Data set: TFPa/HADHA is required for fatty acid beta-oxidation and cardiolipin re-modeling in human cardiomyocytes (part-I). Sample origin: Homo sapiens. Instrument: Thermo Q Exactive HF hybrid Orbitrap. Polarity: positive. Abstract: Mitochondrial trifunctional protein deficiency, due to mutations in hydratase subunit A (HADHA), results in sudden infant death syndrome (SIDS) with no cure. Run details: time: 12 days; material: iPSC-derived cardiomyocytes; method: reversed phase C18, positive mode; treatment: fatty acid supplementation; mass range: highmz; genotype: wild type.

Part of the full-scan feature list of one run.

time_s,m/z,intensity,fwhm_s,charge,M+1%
695,1787.1295,1.3e5,1,-,-
695,1420.3404,6.4e4,2,-,-
696,1434.1593,2.0e5,4,-,-
696,1419.3508,1.9e5,2,-,-
696,1447.3694,8.2e4,1,-,-
696,1430.3752,1.1e5,2,-,-
697,1433.6359,2.2e5,5,-,-
697,1432.0324,1.8e5,2,-,-
697,1788.1486,1.3e5,1,-,-
698,1878.6956,2.0e5,1,-,-
698,1787.6413,1.7e5,1,-,-
698,1794.4885,1.5e5,2,-,-
698,1551.4345,1.1e5,2,-,-
698,1499.2913,8.8e4,3,-,-
698,1504.3001,1.1e5,4,-,-
698,1458.3774,4.8e4,2,-,-
699,1795.4876,1.9e5,2,1,121
699,1405.3406,1.3e5,1,1,107
699,1576.4602,1.0e5,1,1,104
699,1421.3533,9.5e4,2,-,-
699,1436.0425,9.0e4,1,-,-
699,1550.4392,8.7e4,1,-,-
699,1455.2891,8.1e4,3,-,-
699,1505.3029,1.0e5,2,1,64
699,1556.2536,3.7e4,2,-,-
700,1522.3003,7.9e4,3,1,48
700,1558.2586,4.2e4,1,-,-
700,1614.1915,3.8e4,1,-,-
700,1883.6618,3.2e4,1,-,-
700,1612.1962,4.9e4,1,-,-
700,1521.2921,5.7e4,3,-,-
700,1610.1938,3.2e4,1,-,-
701,1411.3010,8.8e4,2,-,-
701,1410.3038,6.2e4,3,-,-
701,1579.2464,2.5e4,1,1,106
704,1445.3759,8.6e4,4,1,107
704,1450.3316,2.5e5,4,1,106
706,1453.3523,6.9e4,4,-,-
707,1454.3578,2.9e4,3,1,29
707,1441.3468,9.8e4,4,-,-
707,1620.4868,6.9e4,3,-,-
708,1621.4900,8.0e4,3,1,91
708,1869.5103,6.2e4,3,1,151
708,1442.3526,3.9e4,3,1,39
708,1304.1008,3.7e4,3,1,96
708,1868.5094,3.3e4,3,-,-
713,1942.5285,2.5e4,2,-,-
714,1943.5295,4.7e4,2,1,134
715,1464.3488,6.9e4,3,1,107
716,1492.3815,1.1e5,3,1,117
716,1466.3630,1.2e5,2,1,86
716,1283.0717,1.1e5,2,1,93
716,1288.0261,9.0e4,2,1,86
716,1487.4267,4.0e4,2,1,109
716,1461.4079,3.9e4,2,1,92
716,1468.3728,5.4e4,2,-,-
717,1440.3474,5.2e4,2,1,88
717,1439.3374,3.3e4,3,-,-
719,1463.2096,4.1e4,2,1,110
719,1515.2410,2.8e4,2,1,107
719,1489.2247,5.6e4,2,1,113
719,1241.0245,3.8e4,2,1,86
723,1265.0337,2.8e4,2,1,67
724,1351.1352,1.7e5,2,1,104
724,1365.1497,5.9e4,2,1,110
724,1308.0676,2.9e4,2,1,97
724,1224.9306,3.4e4,12,1,100
728,1261.1745,3.3e4,2,1,110
729,1268.1425,1.4e5,2,1,106
729,1339.0137,4.2e4,12,-,-
729,1271.1554,3.1e4,2,1,32
729,1290.2000,2.5e4,2,1,105
730,1270.1509,7.6e4,2,-,-
730,1326.1045,4.4e4,2,1,105
730,1246.1631,3.1e4,2,1,107
730,1340.0166,5.2e4,12,1,73
731,1388.3855,2.7e4,1,2,129
733,1329.2374,1.2e5,2,1,110
733,1345.2320,4.5e4,2,1,117
733,1401.3287,6.4e4,2,1,115
733,1358.2620,4.5e4,2,-,-
733,1332.0646,3.6e4,2,3,230
733,1394.1652,1.9e5,2,1,108
733,1314.2247,1.0e5,2,1,115
733,1352.1794,7.0e4,2,1,123
733,1512.0811,5.6e4,2,1,91
733,1452.1231,5.0e4,2,1,105
733,1510.0802,4.0e4,2,1,91
733,1421.1786,3.7e4,2,1,95
733,1387.3146,3.3e4,2,1,113
733,1570.0373,3.2e4,2,1,81
733,1373.2914,3.0e4,2,1,118
733,1332.4962,2.9e4,1,1,50
734,1359.2706,6.4e4,2,1,74
734,1415.3427,6.1e4,2,1,106
734,1479.1385,2.9e4,2,1,105
734,1649.4555,3.6e4,2,1,73
735,1648.4512,4.3e4,1,-,-
735,1648.9505,4.1e4,2,1,77
736,1397.2997,9.7e4,2,1,113
736,1413.2978,3.4e4,2,1,105
736,1389.1792,8.1e4,14,1,103
736,1461.2179,3.5e4,14,-,-
736,1280.0461,3.1e4,12,-,-
736,1462.2257,1.8e5,2,1,105
736,1382.2882,7.1e4,1,1,122
736,1521.1849,6.5e4,2,1,118
736,1470.3945,6.2e4,2,1,54
736,1483.4088,5.6e4,2,1,119
736,1275.0921,5.5e4,9,1,111
736,1580.1454,4.8e4,1,1,96
736,1427.3289,4.4e4,2,1,81
736,1503.2654,4.3e4,16,1,120
736,1420.2437,4.3e4,2,1,129
736,1399.5180,4.0e4,1,1,112
736,1520.1853,3.7e4,2,-,-
736,1578.1435,3.4e4,1,1,87
736,1426.3227,3.1e4,2,-,-
736,1638.1047,2.8e4,1,1,75
736,1408.0986,2.7e4,8,1,74
736,1455.3744,2.6e4,2,1,123
737,1347.1308,3.8e4,13,1,123
737,1399.1117,2.9e4,1,-,-
737,1489.2470,2.8e4,1,1,116
737,1329.2362,3.8e4,2,1,83
737,1407.0961,2.8e4,8,-,-
739,1227.0642,2.7e4,2,1,98
739,1472.3251,7.5e4,1,1,128
739,1530.2919,3.2e4,2,1,115
740,1219.1533,5.1e4,2,1,76
740,1412.2252,3.2e4,3,1,49
740,1223.8378,3.7e4,2,-,-
741,1328.1144,1.5e5,2,1,99
741,1440.2398,1.0e5,2,1,111
741,1225.8369,4.7e4,2,-,-
741,1435.2841,3.3e4,2,1,88
741,1213.0308,2.9e4,2,1,90
742,1535.4395,2.1e5,1,1,115
742,1411.2143,3.2e4,8,-,-
742,1226.8390,3.1e4,2,-,-
742,1224.8410,2.8e4,2,-,-
743,1260.0896,2.6e4,2,1,83
744,1603.5028,2.7e4,2,1,123
751,1358.2704,3.6e4,2,1,91
752,1595.4977,2.6e4,2,1,117
755,1501.3459,4.2e4,2,1,113
762,1434.3060,2.9e4,2,1,95
762,1236.7425,2.9e4,1,1,30
